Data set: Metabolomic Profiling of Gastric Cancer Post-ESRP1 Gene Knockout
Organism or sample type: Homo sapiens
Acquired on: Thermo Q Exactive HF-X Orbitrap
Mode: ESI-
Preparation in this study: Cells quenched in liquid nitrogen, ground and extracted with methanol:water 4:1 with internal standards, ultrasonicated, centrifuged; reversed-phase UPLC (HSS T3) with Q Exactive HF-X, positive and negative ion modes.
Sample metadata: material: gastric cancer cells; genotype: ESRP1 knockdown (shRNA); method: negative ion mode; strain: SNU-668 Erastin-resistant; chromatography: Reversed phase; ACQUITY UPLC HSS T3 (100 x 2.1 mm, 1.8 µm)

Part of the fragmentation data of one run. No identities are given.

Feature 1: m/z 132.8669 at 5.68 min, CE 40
[
132.866(1000)
99.925(69)
92.024(68)
115.919(39)
107.035(38)
]

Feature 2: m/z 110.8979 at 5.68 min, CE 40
[
90.672(1000)
67.403(938)
]

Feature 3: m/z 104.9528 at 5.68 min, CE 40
[
92.959(1000)
76.964(350)
94.956(317)
]

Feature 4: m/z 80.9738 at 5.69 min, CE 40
[
80.916(1000)
80.145(19)
]

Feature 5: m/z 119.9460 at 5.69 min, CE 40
[
61.987(1000)
92.959(468)
76.964(71)
93.959(41)
94.029(39)
]

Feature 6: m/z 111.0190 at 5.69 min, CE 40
[
111.019(1000)
68.995(257)
]

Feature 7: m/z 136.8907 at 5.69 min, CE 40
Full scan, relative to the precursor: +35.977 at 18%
[
110.925(1000)
94.930(288)
136.891(284)
61.987(67)
]

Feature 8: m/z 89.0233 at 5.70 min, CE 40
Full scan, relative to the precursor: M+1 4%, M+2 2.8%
[
89.023(1000)
71.013(19)
87.008(19)
57.958(7)
]

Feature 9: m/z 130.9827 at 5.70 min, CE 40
[
102.987(1000)
115.920(516)
]

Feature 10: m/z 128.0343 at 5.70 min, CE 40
[
128.035(1000)
52.936(143)
]

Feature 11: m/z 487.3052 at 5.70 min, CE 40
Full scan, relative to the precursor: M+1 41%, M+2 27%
[
487.304(1000)
81.569(95)
100.488(91)
98.699(73)
]

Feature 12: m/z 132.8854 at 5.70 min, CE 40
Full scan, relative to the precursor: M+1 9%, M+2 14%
[
132.886(1000)
99.925(35)
92.025(33)
115.921(32)
107.035(17)
]

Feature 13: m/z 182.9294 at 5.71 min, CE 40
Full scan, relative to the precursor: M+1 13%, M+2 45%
[
61.987(1000)
182.929(534)
]

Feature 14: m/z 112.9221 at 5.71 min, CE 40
[
112.922(1000)
102.987(119)
68.994(73)
95.897(50)
]

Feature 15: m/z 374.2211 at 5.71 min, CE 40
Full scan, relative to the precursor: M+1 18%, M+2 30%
[
374.225(1000)
303.110(324)
215.776(299)
155.910(243)
53.017(202)
124.844(188)
104.043(177)
]

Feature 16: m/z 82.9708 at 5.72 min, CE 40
[
80.065(1000)
72.141(961)
]

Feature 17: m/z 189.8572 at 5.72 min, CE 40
[
143.865(1000)
61.987(224)
145.862(153)
161.874(114)
189.855(107)
144.865(94)
102.947(75)
132.883(41)
]

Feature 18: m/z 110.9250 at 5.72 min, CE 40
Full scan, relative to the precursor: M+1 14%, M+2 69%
[
110.925(1000)
68.995(68)
80.093(62)
]

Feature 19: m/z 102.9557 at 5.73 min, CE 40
[
92.959(1000)
80.132(844)
50.981(679)
72.711(670)
]

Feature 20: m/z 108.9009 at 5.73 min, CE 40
[
108.900(1000)
73.070(533)
]

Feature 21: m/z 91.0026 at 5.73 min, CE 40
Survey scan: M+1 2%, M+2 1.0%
[
66.807(1000)
]

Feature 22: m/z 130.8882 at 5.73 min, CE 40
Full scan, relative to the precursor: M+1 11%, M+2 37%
[
130.888(1000)
102.987(22)
115.919(11)
103.988(8)
]

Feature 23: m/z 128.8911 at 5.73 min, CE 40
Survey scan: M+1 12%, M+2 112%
[
128.891(1000)
102.988(15)
]

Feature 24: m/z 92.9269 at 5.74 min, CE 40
[
92.927(1000)
76.154(41)
]

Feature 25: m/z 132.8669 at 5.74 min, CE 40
[
132.866(1000)
99.925(74)
92.024(61)
115.919(61)
]

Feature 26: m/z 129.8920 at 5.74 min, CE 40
[
129.892(1000)
102.988(296)
61.987(83)
85.063(76)
86.993(56)
]

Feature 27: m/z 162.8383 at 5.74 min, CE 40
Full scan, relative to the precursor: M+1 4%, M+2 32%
[
162.838(1000)
162.888(15)
162.881(6)
162.900(6)
]

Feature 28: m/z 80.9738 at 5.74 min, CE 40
[
52.565(1000)
]

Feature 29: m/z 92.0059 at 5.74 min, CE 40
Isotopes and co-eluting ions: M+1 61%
[
80.112(1000)
]

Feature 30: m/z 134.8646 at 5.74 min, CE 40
[
134.864(1000)
99.924(94)
92.024(88)
79.989(25)
]

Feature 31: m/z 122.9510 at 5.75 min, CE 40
[
94.956(1000)
78.961(339)
86.947(292)
]

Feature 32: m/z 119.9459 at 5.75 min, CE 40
[
61.987(1000)
92.959(474)
76.964(90)
119.946(59)
94.029(42)
]

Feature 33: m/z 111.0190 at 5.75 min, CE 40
[
111.019(1000)
68.995(150)
]

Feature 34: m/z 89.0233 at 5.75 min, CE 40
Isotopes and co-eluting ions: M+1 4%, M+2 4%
[
89.023(1000)
87.008(24)
71.012(24)
80.043(7)
]

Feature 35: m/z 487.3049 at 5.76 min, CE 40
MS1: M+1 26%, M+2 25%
[
487.304(1000)
303.092(102)
94.667(62)
61.987(56)
136.394(52)
59.853(52)
]

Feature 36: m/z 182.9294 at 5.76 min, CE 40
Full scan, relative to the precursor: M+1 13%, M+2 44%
[
61.987(1000)
182.929(509)
]

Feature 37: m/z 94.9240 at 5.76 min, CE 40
[
94.924(1000)
78.958(670)
]

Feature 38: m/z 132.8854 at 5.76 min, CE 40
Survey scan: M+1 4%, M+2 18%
[
132.886(1000)
92.024(38)
115.920(28)
99.925(19)
]

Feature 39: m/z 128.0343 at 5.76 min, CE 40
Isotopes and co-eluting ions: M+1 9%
[
128.034(1000)
61.988(177)
121.711(146)
]

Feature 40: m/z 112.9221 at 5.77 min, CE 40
[
112.922(1000)
102.988(122)
100.548(67)
80.126(62)
86.993(57)
101.384(53)
]

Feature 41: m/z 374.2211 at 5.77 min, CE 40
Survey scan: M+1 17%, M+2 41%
[
374.222(1000)
50.703(157)
163.240(146)
250.605(136)
239.686(135)
]

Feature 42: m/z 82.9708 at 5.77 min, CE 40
[
80.131(1000)
63.061(628)
71.048(627)
]

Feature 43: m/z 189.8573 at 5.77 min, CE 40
[
143.864(1000)
61.987(186)
145.862(152)
161.875(102)
189.858(101)
102.948(59)
144.865(47)
146.938(25)
]

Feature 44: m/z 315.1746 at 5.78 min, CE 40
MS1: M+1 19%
[
315.174(1000)
130.889(681)
132.885(677)
217.194(535)
]

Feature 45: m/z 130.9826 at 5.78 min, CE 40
[
102.988(1000)
115.919(669)
]

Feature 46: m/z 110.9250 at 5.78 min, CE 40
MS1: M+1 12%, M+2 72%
[
110.925(1000)
68.231(45)
]

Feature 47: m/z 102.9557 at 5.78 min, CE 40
[
92.958(1000)
74.993(546)
64.887(481)
100.954(453)
100.059(450)
76.963(440)
92.020(398)
86.108(390)
61.896(386)
]

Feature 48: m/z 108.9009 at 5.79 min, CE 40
[
108.900(1000)
54.020(593)
60.607(589)
]

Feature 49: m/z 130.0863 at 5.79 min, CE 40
[
130.086(1000)
102.987(365)
61.987(110)
106.984(81)
]

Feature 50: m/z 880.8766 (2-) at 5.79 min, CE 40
[
871.869(1000)
784.851(564)
872.380(542)
880.887(540)
155.045(490)
785.333(361)
862.863(343)
872.874(329)
727.328(284)
736.332(232)
863.361(223)
727.811(209)
873.369(195)
882.389(188)
785.844(187)
776.337(155)
775.830(146)
636.404(144)
736.838(127)
662.398(111)
398.279(102)
863.888(96)
]

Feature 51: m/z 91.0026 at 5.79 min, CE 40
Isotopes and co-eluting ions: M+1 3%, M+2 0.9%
[
50.264(1000)
56.498(752)
]

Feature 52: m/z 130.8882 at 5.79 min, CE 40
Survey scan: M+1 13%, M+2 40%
[
130.888(1000)
102.988(18)
115.920(8)
81.979(6)
]

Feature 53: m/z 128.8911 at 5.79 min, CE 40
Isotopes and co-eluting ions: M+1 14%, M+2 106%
[
128.891(1000)
102.987(15)
]

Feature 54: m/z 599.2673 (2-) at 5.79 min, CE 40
[
96.008(1000)
155.045(886)
114.019(565)
581.256(545)
581.757(350)
494.223(276)
572.250(275)
211.037(240)
113.034(239)
475.233(216)
131.045(210)
572.747(179)
179.118(173)
662.392(165)
494.723(153)
173.055(152)
590.252(151)
149.036(142)
445.716(124)
874.431(116)
582.254(115)
214.156(114)
]

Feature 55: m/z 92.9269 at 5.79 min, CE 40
[
92.927(1000)
]

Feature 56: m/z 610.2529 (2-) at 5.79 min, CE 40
[
601.252(1000)
610.258(868)
155.045(702)
96.008(648)
601.742(601)
114.019(576)
131.045(322)
602.239(302)
592.242(290)
173.055(226)
193.024(177)
592.743(167)
602.757(166)
113.034(164)
292.051(132)
495.228(130)
611.757(124)
149.033(115)
124.039(113)
303.116(113)
217.153(112)
]

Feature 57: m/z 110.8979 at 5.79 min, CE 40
[
110.898(1000)
68.994(968)
]

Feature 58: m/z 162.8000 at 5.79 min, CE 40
[
162.838(1000)
162.887(12)
162.903(8)
]

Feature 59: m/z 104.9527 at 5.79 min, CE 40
[
92.959(1000)
76.964(474)
60.969(385)
94.957(284)
]

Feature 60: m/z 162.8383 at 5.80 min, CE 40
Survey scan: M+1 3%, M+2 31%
[
162.838(1000)
162.902(8)
162.892(5)
]

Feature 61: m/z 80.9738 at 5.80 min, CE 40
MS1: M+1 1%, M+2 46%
[
80.916(1000)
]

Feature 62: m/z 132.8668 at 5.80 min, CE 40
[
132.866(1000)
92.025(77)
99.924(50)
115.920(36)
]

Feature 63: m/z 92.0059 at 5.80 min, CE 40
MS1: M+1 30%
[
59.000(1000)
61.627(974)
68.229(957)
60.326(900)
84.344(824)
]
